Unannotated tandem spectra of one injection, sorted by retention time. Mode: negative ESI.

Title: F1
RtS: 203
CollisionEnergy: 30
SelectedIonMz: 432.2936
         m/z      rel_int
    229.1823         1000
     59.0154           62
END

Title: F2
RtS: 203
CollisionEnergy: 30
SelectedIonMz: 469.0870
         m/z      rel_int
    343.0278          716
    253.0367         1000
    253.0150          461
    210.0376          140
    193.0001          269
    142.0540          461
     61.9874          343
END

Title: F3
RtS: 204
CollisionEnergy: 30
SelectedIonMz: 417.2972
         m/z      rel_int
    265.1488         1000
    102.0537          188
     96.9590           84
     59.0140          363
END

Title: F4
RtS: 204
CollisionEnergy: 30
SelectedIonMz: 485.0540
         m/z      rel_int
    425.0314          116
    351.0027          528
    343.0346          627
    201.0257         1000
     61.9875          222
END

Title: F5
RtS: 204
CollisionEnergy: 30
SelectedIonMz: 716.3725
         m/z      rel_int
    686.3878          197
    656.3709          386
    397.1367          400
     61.9896         1000
END

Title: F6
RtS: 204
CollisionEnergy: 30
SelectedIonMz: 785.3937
         m/z      rel_int
    725.3978          123
    725.3802          676
    725.3564          123
    725.3152           61
    415.1484          720
    397.1446          886
    397.1264         1000
    327.2335          660
END

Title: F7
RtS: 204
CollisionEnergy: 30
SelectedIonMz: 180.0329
         m/z      rel_int
     78.0336         1000
END

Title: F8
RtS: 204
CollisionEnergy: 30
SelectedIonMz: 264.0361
         m/z      rel_int
    122.0244          682
     78.0349         1000
END

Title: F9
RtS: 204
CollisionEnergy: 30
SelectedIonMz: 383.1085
         m/z      rel_int
    321.1125          389
    275.0579          180
    249.0873           86
    222.0766          364
    203.0853          464
    201.0657         1000
    161.0243          275
    159.0077          684
    158.0607          273
END

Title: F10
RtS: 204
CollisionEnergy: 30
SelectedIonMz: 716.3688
         m/z      rel_int
    716.3727          197
    656.3745          472
    417.1471          226
    398.1469          147
    397.1435          440
    255.2274          235
     72.9932           31
     61.9890         1000
END

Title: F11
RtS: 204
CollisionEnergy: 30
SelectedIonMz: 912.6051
         m/z      rel_int
    912.6099         1000
    750.5700            9
    750.5468           12
    179.0564            5
END

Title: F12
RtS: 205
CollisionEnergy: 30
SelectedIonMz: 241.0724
         m/z      rel_int
    227.2169          250
    226.2764         1000
    226.0673          167
    223.8531          166
    158.9645          140
     79.9563          198
     59.0149          468
END

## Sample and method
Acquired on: ABI Sciex 6600 TripleTOF
Method: HILIC, negative mode
Run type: pooled QC
Sample: sample source: holobiont; material: Holobiont; chromatography: HILIC; ACQUITY UPLC BEH Amide (100 x 2.1mm,1.7um)
Title: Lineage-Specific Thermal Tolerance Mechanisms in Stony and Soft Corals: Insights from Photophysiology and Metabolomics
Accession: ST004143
